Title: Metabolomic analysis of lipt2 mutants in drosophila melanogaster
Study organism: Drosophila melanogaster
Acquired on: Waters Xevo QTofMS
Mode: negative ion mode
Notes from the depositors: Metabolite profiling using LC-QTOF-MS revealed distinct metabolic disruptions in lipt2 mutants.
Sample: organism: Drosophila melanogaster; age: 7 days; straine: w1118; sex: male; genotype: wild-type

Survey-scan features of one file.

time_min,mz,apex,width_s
12.47,187.096,3.2e1,4
12.47,188.105,8.1e0,7
12.47,143.982,3.0e0,5
12.48,118.970,1.7e1,4
12.49,202.093,1.4e1,6
12.49,101.933,1.0e1,6
12.49,131.941,8.1e0,6
12.49,161.078,7.1e0,5
12.49,61.992,3.0e0,8
12.50,134.943,1.7e1,10
12.50,128.004,6.2e0,4
12.50,113.990,5.1e0,5
12.51,155.070,2.5e1,10
12.51,118.935,1.4e1,7
12.51,144.972,1.2e1,7
12.51,182.080,7.3e0,5
12.51,117.023,6.4e0,7
12.51,74.942,6.1e0,8
12.53,142.020,2.3e1,15
12.53,90.999,5.1e0,6
12.54,264.135,3.8e1,4
12.54,274.161,1.9e1,3
12.54,184.105,6.1e0,6
12.54,240.950,5.1e0,7
12.55,156.104,2.0e1,3
12.55,118.974,1.5e1,7
12.56,288.184,1.7e1,4
12.56,125.046,8.5e0,7
12.57,91.057,1.6e1,5
12.57,202.096,1.3e1,4
12.57,87.044,1.0e1,11
12.57,112.899,5.1e0,4
12.58,217.046,3.6e1,13
12.58,87.011,9.1e0,4
12.58,99.048,7.1e0,5
12.58,251.084,2.0e0,6
12.60,157.084,2.1e1,9
12.60,109.036,2.0e0,6
12.61,175.093,9.1e0,11
12.61,111.083,6.1e0,4
12.62,114.987,3.0e0,6
12.64,118.931,2.1e1,25
12.64,238.992,1.7e1,8
12.64,191.094,1.4e1,4
12.64,101.932,1.1e1,4
12.64,219.047,1.1e1,4
12.64,280.128,9.1e0,6
12.64,224.127,8.1e0,7
12.64,197.807,7.1e0,5
12.65,60.017,7.1e0,6
12.65,104.949,5.1e0,7
12.65,179.057,3.0e0,6
12.67,157.997,2.7e1,8
12.67,108.903,2.5e1,21
12.67,349.203,7.9e0,5
12.68,145.087,1.7e1,6
12.69,887.390,2.9e1,4
12.69,199.141,1.1e1,8
12.69,91.004,6.4e0,10
12.69,184.095,6.1e0,6
12.69,129.095,4.1e0,4
12.70,144.975,1.5e1,8
12.71,272.113,3.7e1,4
12.71,118.928,2.0e1,5
12.71,134.893,1.3e1,5
12.72,80.917,3.0e0,4
12.74,217.048,2.3e1,9
12.75,98.941,5.9e0,6
12.75,136.052,5.1e0,6
12.75,239.996,3.0e0,4
12.75,80.978,2.0e0,5
12.76,143.978,9.1e0,5
12.76,172.101,4.7e0,6
12.76,112.042,3.0e0,4
12.77,118.933,2.4e1,17
12.77,144.970,1.5e1,4
12.77,131.940,8.1e0,6
12.78,60.019,1.0e1,6
12.78,121.028,6.5e0,4
12.78,125.050,3.0e0,6
12.79,104.954,6.0e0,10
12.79,240.947,5.1e0,5
12.81,168.101,2.9e1,5
12.81,169.057,1.1e1,8
12.81,111.083,8.1e0,6
12.82,128.958,3.9e1,50
12.82,116.928,5.1e0,6
12.83,92.927,1.4e1,8
12.83,143.029,1.4e1,8
12.83,175.093,6.1e0,7
12.84,132.947,3.6e1,17
12.84,87.046,9.1e0,10
12.84,99.004,6.1e0,3
12.84,187.052,5.1e0,4
12.86,116.972,3.0e1,88
12.86,142.024,2.4e1,10
12.86,134.944,1.7e1,14
12.86,219.049,1.4e1,12
12.86,118.973,1.4e1,6
12.86,224.977,9.1e0,8
12.88,102.956,1.6e1,14
12.88,238.989,1.0e1,6
12.89,262.119,1.7e1,6
12.89,120.925,1.2e1,6
12.89,336.965,7.1e0,8
12.90,240.950,5.1e0,6
12.90,133.019,4.1e0,2
12.91,96.042,3.0e0,6
12.92,169.053,1.4e1,10
12.92,224.125,5.1e0,6
12.93,87.009,1.1e1,15
12.93,92.928,1.0e1,5
12.93,189.113,8.1e0,6
12.93,171.105,7.1e0,12
12.93,74.939,6.1e0,11
12.93,143.979,5.1e0,6
12.95,156.105,9.4e0,5
12.95,101.934,8.1e0,6
12.96,114.018,3.7e0,8
12.97,125.048,9.2e0,3
12.97,154.088,6.0e0,11
12.97,100.041,2.0e0,8
12.98,108.905,2.4e1,6
12.98,102.954,1.9e1,11
12.98,157.085,1.3e1,4
12.98,286.167,4.1e0,4
12.99,233.046,8.1e0,6
12.99,224.981,7.1e0,9
13.00,200.096,1.8e1,24
13.00,61.991,3.0e0,12
13.03,182.991,1.1e1,5
13.03,120.929,1.0e1,9
13.03,276.870,2.0e0,6
13.04,110.902,2.0e1,14
13.04,92.931,1.0e1,8
13.05,91.007,5.1e0,3
13.05,100.041,2.0e0,8
13.06,271.036,1.4e1,4
13.07,94.926,1.0e1,10
13.07,96.966,7.4e0,6
13.07,104.949,3.0e0,8
13.09,87.007,1.1e1,8
13.09,96.975,1.1e1,5
13.10,118.970,1.2e1,13
13.10,280.135,9.1e0,15
13.10,162.985,6.1e0,6
13.10,101.024,6.1e0,13
13.11,112.896,4.1e0,4
13.12,196.136,2.4e1,4
13.12,222.112,1.6e1,5
13.12,131.947,1.4e1,5
13.12,157.090,1.1e1,7
13.12,134.896,7.1e0,8
13.13,238.993,1.3e1,3
13.13,61.022,2.0e0,6
13.14,135.046,1.3e1,9
13.14,152.072,7.1e0,6
13.14,90.025,5.1e0,4
13.14,155.000,3.0e0,3
13.14,101.058,3.0e0,5
13.16,217.046,2.9e1,4
13.17,119.035,2.8e1,37
13.17,157.994,2.8e1,22
13.17,96.043,2.0e0,6
13.18,115.077,3.8e1,4
13.19,94.925,6.1e0,7
13.19,91.001,3.0e0,6
13.20,92.929,1.0e1,8
13.20,129.058,3.0e0,6
13.21,200.098,1.6e1,10
13.21,202.091,1.1e1,6
13.21,116.084,3.0e0,6
13.23,172.100,5.8e0,5
13.24,128.958,3.9e1,51
13.24,142.018,2.9e1,32
13.24,219.051,8.1e0,10
13.25,157.998,2.4e1,5
13.25,121.031,6.1e0,10
13.26,155.069,1.8e1,15
13.26,182.987,6.1e0,10
13.27,118.930,2.6e1,6
13.27,110.898,1.9e1,13
13.27,143.981,8.1e0,11
13.27,117.022,5.1e0,5
13.27,101.932,4.6e0,8
13.28,87.009,1.7e1,12
13.28,102.956,1.3e1,8
13.28,128.002,7.1e0,12
13.28,240.123,6.1e0,3
13.28,184.056,6.1e0,4
13.28,85.026,3.0e0,6
13.30,87.046,1.0e1,10
13.31,200.102,1.6e1,9
13.31,224.125,1.1e1,11
13.31,60.017,9.3e0,28
13.31,219.047,8.1e0,5
13.31,132.057,2.0e0,5
13.32,217.048,3.3e1,9
13.32,115.070,6.1e0,6
13.33,156.100,8.1e0,6
13.33,61.021,3.0e0,15
13.34,108.902,2.7e1,34
13.34,164.016,8.1e0,6
13.38,118.931,1.9e1,17
13.38,238.995,1.5e1,7
13.38,134.896,5.1e0,8
13.38,83.022,3.0e0,6
13.39,119.033,2.8e1,22
13.39,119.083,1.4e1,6
13.39,191.099,8.1e0,5
13.39,114.017,2.0e0,6
13.40,112.892,5.1e0,5
13.40,210.966,2.0e0,7
13.41,116.975,2.5e1,12
13.41,202.096,1.1e1,6
13.41,99.047,7.3e0,4
13.41,336.972,7.1e0,7
13.41,271.102,5.1e0,5
13.42,131.945,9.0e0,8
13.42,184.055,4.1e0,6
13.44,120.929,1.2e1,8
13.44,91.002,4.1e0,9
13.44,61.021,3.0e0,15
13.45,134.941,1.2e1,14
13.45,219.044,1.1e1,9
13.45,119.089,4.1e0,5
13.45,154.089,3.0e0,6
13.46,144.971,1.4e1,17
13.46,257.087,5.6e0,7
13.46,112.896,5.1e0,4
13.47,157.992,2.7e1,11
13.47,87.042,7.1e0,4
13.47,104.951,6.1e0,10
13.49,120.926,9.1e0,4
13.49,131.941,4.1e0,4
13.49,233.036,4.1e0,6
13.49,211.095,4.1e0,7
13.51,229.144,3.2e1,4
13.51,110.901,2.0e1,11
13.51,192.098,3.5e0,4
13.52,172.103,4.1e0,6
13.53,132.946,3.8e1,48
13.53,105.020,5.1e0,7
13.54,201.109,1.4e1,6
13.54,94.925,5.1e0,6
13.54,61.017,3.0e0,5
13.54,90.025,3.0e0,5
13.56,320.988,5.1e0,3
13.56,98.940,4.1e0,6
13.58,181.068,3.7e1,8
13.58,163.074,2.0e1,9
13.58,164.019,7.1e0,19
13.58,160.937,5.1e0,6
13.59,102.956,1.9e1,27
13.60,112.897,5.1e0,6
13.60,101.930,5.1e0,6
13.61,157.997,2.6e1,6
13.61,156.102,9.1e0,10
13.61,99.047,6.3e0,6
13.62,202.094,1.6e1,5
13.62,101.021,5.1e0,8
13.63,170.080,6.1e0,4
13.63,308.162,4.1e0,8
13.65,169.085,2.1e1,5
13.65,280.129,5.1e0,6
13.66,134.944,1.5e1,9
13.66,94.929,1.4e1,7
13.66,120.927,7.6e0,6
13.66,159.997,5.1e0,3
13.66,434.954,2.0e0,7
13.67,240.949,6.1e0,4
13.67,182.073,5.1e0,4
13.68,105.019,6.0e0,5
13.69,363.176,5.1e0,3
13.70,254.967,1.1e1,6
13.70,169.042,9.8e0,7
13.70,134.894,9.1e0,6
13.72,80.978,4.1e0,4
13.73,217.049,3.9e1,8
13.73,212.980,2.0e1,19
13.73,168.986,2.0e1,8
13.73,202.098,1.8e1,7
13.73,143.983,1.0e1,11
13.73,157.089,6.1e0,6
13.73,169.095,5.1e0,6
13.73,164.025,5.0e0,8
13.73,162.983,4.1e0,4
13.74,92.930,1.3e1,3
13.74,206.077,5.1e0,5
13.75,87.011,1.0e1,9
13.76,128.959,3.4e1,6
13.76,212.127,1.5e1,4
13.76,223.016,8.6e0,6
13.76,136.050,2.0e0,10
13.77,155.070,1.3e1,6
13.77,242.142,3.0e0,6
13.79,212.977,2.2e1,5
13.79,260.147,1.3e1,4
13.79,128.010,9.7e0,6
13.79,60.019,9.1e0,6
13.79,256.120,7.1e0,4
13.79,200.949,3.0e0,4
13.80,217.045,2.7e1,4
13.80,108.904,2.6e1,8
13.80,352.951,5.1e0,5
13.81,104.951,6.1e0,7
13.81,73.030,2.0e0,4
13.82,336.963,7.1e0,4
13.83,158.991,3.9e1,24
13.83,121.028,3.5e0,10
13.84,157.992,2.8e1,19
13.84,168.991,1.8e1,10
13.84,144.974,1.7e1,18
13.84,129.020,5.4e0,7
13.86,110.898,1.7e1,15
13.86,160.941,4.1e0,7
13.86,200.859,2.0e0,6
13.87,157.995,2.6e1,8
13.87,137.035,7.1e0,5
13.89,132.947,2.5e1,14
13.89,163.075,1.0e1,5
13.89,103.037,4.1e0,6
13.90,60.017,1.1e1,6
13.90,74.942,9.1e0,6
13.90,244.151,2.0e0,3
13.91,144.969,1.0e1,4
13.91,159.103,7.8e0,7
13.93,87.012,8.1e0,6
13.94,219.046,1.1e1,7
13.94,143.989,9.1e0,2
13.94,120.929,6.1e0,7
13.95,108.900,2.2e1,8
13.95,320.992,5.1e0,10
13.96,117.019,1.0e1,5
13.96,135.039,5.6e0,4
13.96,219.852,4.1e0,4
13.96,120.038,3.0e0,3
13.98,200.098,2.2e1,15
13.98,128.033,1.0e1,3
13.98,352.919,2.0e0,5
14.00,383.291,3.6e1,9
14.00,125.042,7.1e0,6
14.01,110.902,2.1e1,8
14.01,195.810,1.3e1,7
14.01,136.890,1.0e1,6
14.01,87.046,1.0e1,7
14.01,133.013,7.1e0,6
14.02,155.072,1.4e1,9
14.02,91.002,4.1e0,13
14.02,227.082,3.2e0,6
14.02,73.027,3.0e0,9
14.03,144.973,1.2e1,8
14.03,199.803,8.1e0,5
14.03,179.050,4.5e0,6
14.03,103.037,4.1e0,6
14.03,252.091,3.0e0,6
14.04,202.092,2.4e1,4
14.04,92.925,1.1e1,5
14.04,96.966,9.1e0,7
14.04,313.217,3.0e0,6
14.05,116.972,2.0e1,19
14.05,94.926,9.1e0,18
14.05,117.014,8.1e0,8
14.05,272.123,4.1e0,6
14.05,389.167,2.0e0,6
14.07,134.942,1.2e1,13
14.07,87.041,1.1e1,6
14.07,87.008,9.1e0,3
14.07,161.083,5.4e0,4
14.07,240.793,3.0e0,4
14.08,212.980,2.2e1,6
14.08,101.932,1.1e1,2
14.08,231.163,4.1e0,4
14.09,160.936,7.1e0,4
14.09,348.165,5.1e0,7
14.09,188.085,4.1e0,6
14.10,241.151,3.5e1,5
14.10,74.940,1.3e1,11
14.10,348.150,6.1e0,8
14.10,152.868,5.1e0,8
14.10,201.803,3.0e0,4
14.12,200.095,3.8e1,15
14.12,202.095,3.0e1,11
14.12,131.943,1.1e1,5
14.12,135.893,6.1e0,8
14.12,223.023,6.1e0,8
14.12,135.043,6.1e0,6
14.12,128.006,5.1e0,5
14.12,124.998,3.0e0,5
14.14,128.075,8.3e0,3
14.14,162.840,6.9e0,5
14.14,132.873,6.1e0,6
14.14,120.925,6.1e0,3
14.14,172.110,3.0e0,5
14.15,169.053,1.8e1,8
14.15,117.020,9.1e0,6
14.15,115.920,3.0e0,8
14.15,99.010,2.0e0,6
14.16,98.951,1.1e1,11
14.17,108.903,1.7e1,20
